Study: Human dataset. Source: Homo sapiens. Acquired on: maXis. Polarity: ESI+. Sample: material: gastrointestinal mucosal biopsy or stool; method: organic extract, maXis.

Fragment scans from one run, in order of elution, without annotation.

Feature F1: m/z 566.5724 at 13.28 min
# > 50 %
264.2786, 236.2465
# 15–50 %
265.2816, 282.2909
# ≤ 15 %
254.2559, 237.2497, 252.2779, 224.2447, 283.2952, 548.5605, 253.2789, 549.5595, 266.2852

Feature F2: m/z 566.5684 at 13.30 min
# > 50 %
264.2769, 236.2440
# 15–50 %
282.2892, 254.2571, 265.2804
# ≤ 15 %
252.2779, 237.2478, 224.2446, 283.2901, 548.5571, 530.5402, 255.2581, 284.3018, 107.0881, 549.5579, 135.1181, 253.2790, 208.2131, 313.3364, 308.3096, 298.2844, 238.2721, 312.3338, 204.2465

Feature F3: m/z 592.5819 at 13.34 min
# > 50 %
262.2598
# 15–50 %
263.2614, 280.2719
# ≤ 15 %
250.2599, 264.2683, 236.2425, 281.2721, 251.2617, 589.4714, 574.5787, 590.4294, 283.2854, 312.3324, 234.2282, 265.2708, 252.2790, 137.1348, 184.0763, 193.8027, 575.5757, 337.2270, 544.5463, 173.9417, 141.0475, 149.1398, 281.3140, 551.5832, 368.2435

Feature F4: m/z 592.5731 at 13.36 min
# > 50 %
262.2568
# 15–50 %
263.2585, 280.2707, 281.2738, 264.2746
# ≤ 15 %
236.2466, 250.2576, 574.5718, 148.1183, 98.1085, 127.1498, 254.8621, 432.4126, 137.1383, 252.2728, 248.2478, 290.2801, 262.3129, 340.3561, 589.4423, 245.2284, 109.1015, 313.3372, 556.5519, 481.2980, 200.1139, 212.1824, 265.2702

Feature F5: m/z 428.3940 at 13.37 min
# > 50 %
428.3962
# ≤ 15 %
289.1331, 172.0056, 247.1809, 108.0534, 207.0511, 383.2205, 328.8951, 233.1172, 366.7086, 307.0809, 412.3592, 259.1801, 285.1618, 383.3567, 125.0849, 116.9145, 199.0188, 211.1124, 171.0138, 243.1039, 411.2902, 426.1073, 369.8901

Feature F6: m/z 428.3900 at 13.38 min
# > 50 %
428.3907
# ≤ 15 %
332.0430, 400.3267, 177.0857, 415.3679, 165.0882, 163.0741, 426.3107, 217.0991, 368.9543, 180.0019, 390.1863, 152.9924, 256.0287, 137.1673, 137.0020, 425.3486, 292.8603, 259.0113, 418.3590, 284.2032, 179.1122, 250.1878, 426.3700, 415.1451

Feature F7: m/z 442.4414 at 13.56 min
# > 50 %
442.4424
# ≤ 15 %
168.0083, 228.1648, 120.1043, 281.1416, 397.3740, 399.0996, 259.2117, 243.2175, 329.8064, 297.1796, 162.8413, 439.2790, 326.1344, 231.1623, 343.1773, 426.4049

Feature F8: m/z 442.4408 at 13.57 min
# > 50 %
442.4423
# ≤ 15 %
188.1637, 434.0108, 352.1945, 397.7217, 427.4183, 199.0859, 372.3630, 185.0463, 386.4019, 394.4223, 163.1276, 194.8176, 242.3063, 440.2408, 440.8917, 148.1238, 387.2777, 299.1560, 244.1851, 287.2500, 417.7215, 425.8252, 189.1439, 386.3745

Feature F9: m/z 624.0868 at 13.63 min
# > 50 %
622.0822
# 15–50 %
540.0524
# ≤ 15 %
476.0314, 331.9805, 456.0256, 478.0316, 558.0691, 394.0042, 541.0462, 624.0895, 416.0055, 269.9591, 351.9892, 414.0144, 229.9371, 292.9491, 349.9964, 333.9773, 291.9617

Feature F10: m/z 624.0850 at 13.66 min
# > 50 %
622.0811
# ≤ 15 %
540.0509, 558.0625, 478.0266, 456.0273, 394.0089, 289.9647, 624.0877, 416.0058, 476.0291, 412.0123, 331.9815, 414.0101, 208.9811, 126.0023, 396.0006, 351.9926, 290.9548

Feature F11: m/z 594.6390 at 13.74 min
# > 50 %
264.2928, 236.2598
# 15–50 %
224.2590, 282.3030
# ≤ 15 %
237.2641, 254.2735, 265.2996, 591.4586, 252.2912, 228.7375, 238.2623, 266.3092, 546.5983, 282.3351, 341.4185, 108.0889, 312.3575, 236.2055, 284.3160, 313.3026, 256.1949, 234.2360, 558.6199, 592.4763, 217.7488, 237.2944, 547.6053, 255.2738

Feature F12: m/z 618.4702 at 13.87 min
# > 50 %
558.0625, 540.0524, 394.0052, 262.2760
# 15–50 %
478.0245, 456.0262, 208.9856, 416.0031, 476.0392, 414.0130, 414.9917, 445.4931, 496.0503, 247.2220, 416.9857, 248.9974, 477.9684, 540.3459, 289.9583, 329.9765, 210.9789, 428.0742, 509.2464, 269.9737, 414.0469, 248.2545, 291.2651, 311.0149

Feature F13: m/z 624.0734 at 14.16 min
# > 50 %
622.0700
# ≤ 15 %
540.0432, 478.0207, 394.0020, 558.0526, 476.0296, 292.9416, 456.0138, 333.9705, 415.9984, 274.0216, 287.9692, 351.9803, 289.9578, 624.0743, 354.9610, 126.0015, 373.9908, 270.0153, 414.0028, 186.9751, 311.9609, 396.0046, 541.0419, 132.0144, 139.0514

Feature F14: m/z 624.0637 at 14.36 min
# > 50 %
622.0606
# ≤ 15 %
540.0297, 476.0195, 478.0107, 414.0044, 541.0474, 558.0460, 373.9739, 436.0091, 624.0625, 415.9937, 236.9530, 456.0096, 392.0003, 426.2905, 329.0292, 307.9527, 540.1207, 393.9887, 285.9747, 458.0219, 147.9615, 312.9507, 167.9454, 248.9919, 206.9955, 267.9546, 372.0165

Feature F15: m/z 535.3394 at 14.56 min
# > 50 %
535.3353
# ≤ 15 %
127.0710, 156.0453, 243.0950, 352.1602, 472.2770, 510.1093, 533.3190, 151.1576, 308.3372, 183.0648, 522.2759, 532.5105, 461.7227, 409.1906, 489.3118, 366.2764, 532.5472, 532.4097, 184.0991, 231.1037

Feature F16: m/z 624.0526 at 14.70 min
# > 50 %
622.0401
# 15–50 %
540.0150
# ≤ 15 %
478.0016, 455.9922, 331.9603, 541.0237, 413.9863, 393.9770, 476.0046, 290.9338, 558.0340, 416.9588, 615.1125, 622.4305, 351.9705, 622.1436, 415.9814, 480.7433, 254.1684, 264.2845, 437.9832, 538.0276, 622.1879, 287.9422, 226.9137, 512.4946, 167.9452, 182.9713

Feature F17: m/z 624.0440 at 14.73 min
# > 50 %
622.0400
# 15–50 %
477.9973
# ≤ 15 %
540.0112, 476.0001, 393.9767, 558.0250, 331.9639, 413.9876, 455.9922, 559.0284, 415.9753, 457.0036, 373.9693, 351.9673, 359.0640, 350.9480, 204.9744, 155.0417, 328.9533, 123.9737, 311.9540, 232.9203, 268.9841, 169.1036, 214.1185, 353.9746, 414.9860, 391.9872

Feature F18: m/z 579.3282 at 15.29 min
# > 50 %
579.3250
# ≤ 15 %
378.7416, 576.4572, 122.0619, 200.0861, 253.1438, 453.1880, 577.3786, 399.7123, 183.0897, 576.2949, 199.0752, 385.1514, 577.4266, 461.8444, 493.2278, 577.5363, 576.3975

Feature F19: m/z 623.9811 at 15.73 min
# > 50 %
621.9794
# ≤ 15 %
539.9572, 393.9408, 477.9543, 475.9574, 455.9464, 621.3210, 413.9444, 204.9547, 478.9483, 601.9691, 333.9320, 353.9257, 623.9797, 289.9264, 268.9341, 416.9648, 540.9650, 370.2014, 101.9894, 288.9626, 331.9191, 246.9263, 330.7758, 244.8774, 490.1076, 227.9666, 249.9661

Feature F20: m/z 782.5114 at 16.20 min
# > 50 %
184.0598, 782.5132
# 15–50 %
146.9714, 599.4586, 724.4499, 625.4991
# ≤ 15 %
362.2519, 577.4731, 578.4780, 723.4431, 185.0624, 600.4658, 597.4305, 478.2885, 750.4907, 265.2393, 605.4815, 248.2542, 598.4443, 603.4866, 389.2691, 420.2964, 175.0987, 466.2009, 468.2147, 186.0677, 98.9740, 111.1088

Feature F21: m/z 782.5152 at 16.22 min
# > 50 %
184.0608, 146.9712, 782.5134
# 15–50 %
599.4608, 723.4445, 577.4800, 724.4468
# ≤ 15 %
600.4630, 578.4829, 725.4543, 601.4627, 467.2231, 239.2201, 441.2093, 147.9751, 185.0643, 597.4439

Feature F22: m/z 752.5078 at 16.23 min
# > 50 %
361.2493, 146.9724, 392.2662
# 15–50 %
362.2513, 697.4276, 573.4462, 551.4643, 307.2794, 611.5017, 203.1631, 121.0916, 613.5135
# ≤ 15 %
119.0751, 389.2791, 107.0791, 129.0445, 294.2919, 171.1036, 157.0935, 709.4623, 163.9963, 133.0884, 187.1300, 363.2604, 149.1260, 135.1078, 752.5125, 145.0916

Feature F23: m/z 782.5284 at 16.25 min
# > 50 %
146.9742, 184.0640, 782.5272, 599.4704, 723.4560
# 15–50 %
577.4891, 600.4731, 724.4591
# ≤ 15 %
578.4932, 725.4611, 441.2153, 601.4769, 579.4953, 467.2293, 124.9920, 147.9771, 265.2380, 239.2258

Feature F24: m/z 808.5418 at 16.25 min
# > 50 %
184.0642, 146.9740, 808.5405
# 15–50 %
625.4835, 749.4709, 603.5035, 750.4744, 626.4875
# ≤ 15 %
604.5068, 751.4768, 207.9874, 627.4924, 185.0656, 467.2275, 265.2379, 124.9925, 605.5145, 649.4807, 723.4539, 783.5356, 782.5233, 526.2980, 628.4977

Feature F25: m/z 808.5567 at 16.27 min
# > 50 %
184.0674, 146.9768, 808.5554
# 15–50 %
625.4958, 749.4831, 626.4980, 603.5140
# ≤ 15 %
750.4869, 604.5176, 627.5065, 751.4921, 185.0700, 467.2371, 265.2437, 207.9902

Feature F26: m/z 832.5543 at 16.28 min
# > 50 %
649.4932, 146.9765, 773.4814, 832.5533, 184.0668, 650.4977
# 15–50 %
774.4843, 776.5635, 651.4965, 652.5748, 627.5114
# ≤ 15 %
341.2924, 775.4873, 628.5200, 489.2195, 747.4651, 808.5541, 749.4795, 777.5620, 120.9619, 203.1721, 109.0975, 653.5571, 782.5342, 342.2917, 653.5425, 653.5746, 469.2492

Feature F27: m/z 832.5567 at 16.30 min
# > 50 %
649.4963, 184.0672, 832.5556, 146.9761, 773.4836
# 15–50 %
650.4976, 774.4879, 776.5662, 652.5789, 627.5148
# ≤ 15 %
653.5789, 651.5049, 341.2946, 775.4920, 478.3124, 777.5748, 653.5294, 489.2223, 808.5654, 628.5178, 265.2423, 504.3290, 747.4734, 647.4881, 782.5404, 652.5035, 548.2999, 95.0798

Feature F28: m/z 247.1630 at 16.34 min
# > 50 %
124.0844, 148.0845
# 15–50 %
107.0601, 125.0868, 165.1132
# ≤ 15 %
189.1127, 122.9625, 206.1457, 147.0849, 124.0405, 166.1021, 75.0000, 105.1073, 149.0862, 123.0727, 175.0928, 204.8595, 149.0726, 187.9784, 197.9064, 238.9026, 117.9536, 147.1138, 117.9709, 148.0508, 188.9799, 190.1129, 163.0020

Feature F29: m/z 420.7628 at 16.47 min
# > 50 %
335.1642, 163.0144
# 15–50 %
337.1806, 124.9996, 355.1930, 336.1678, 333.1495, 184.0728, 334.1635, 353.1768, 166.0622, 339.2186
# ≤ 15 %
256.0013, 172.9891, 183.0112, 185.0131, 170.9940, 356.1990, 151.0175, 237.0564, 176.9887, 331.1432, 191.0027, 181.0249, 351.1559, 231.0481, 164.0160, 237.9886

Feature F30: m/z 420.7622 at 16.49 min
# > 50 %
335.1656, 337.1770, 124.9984, 163.0155, 333.1510
# 15–50 %
355.1920, 336.1675, 184.0716, 181.0271, 179.0512, 334.1569, 339.1934, 255.0651
# ≤ 15 %
339.2148, 351.1570, 237.0557, 146.9883, 131.0014, 353.1780, 126.9814, 172.9876, 356.1879, 256.0031, 151.0206, 185.0091, 184.9824, 166.0639, 237.9919
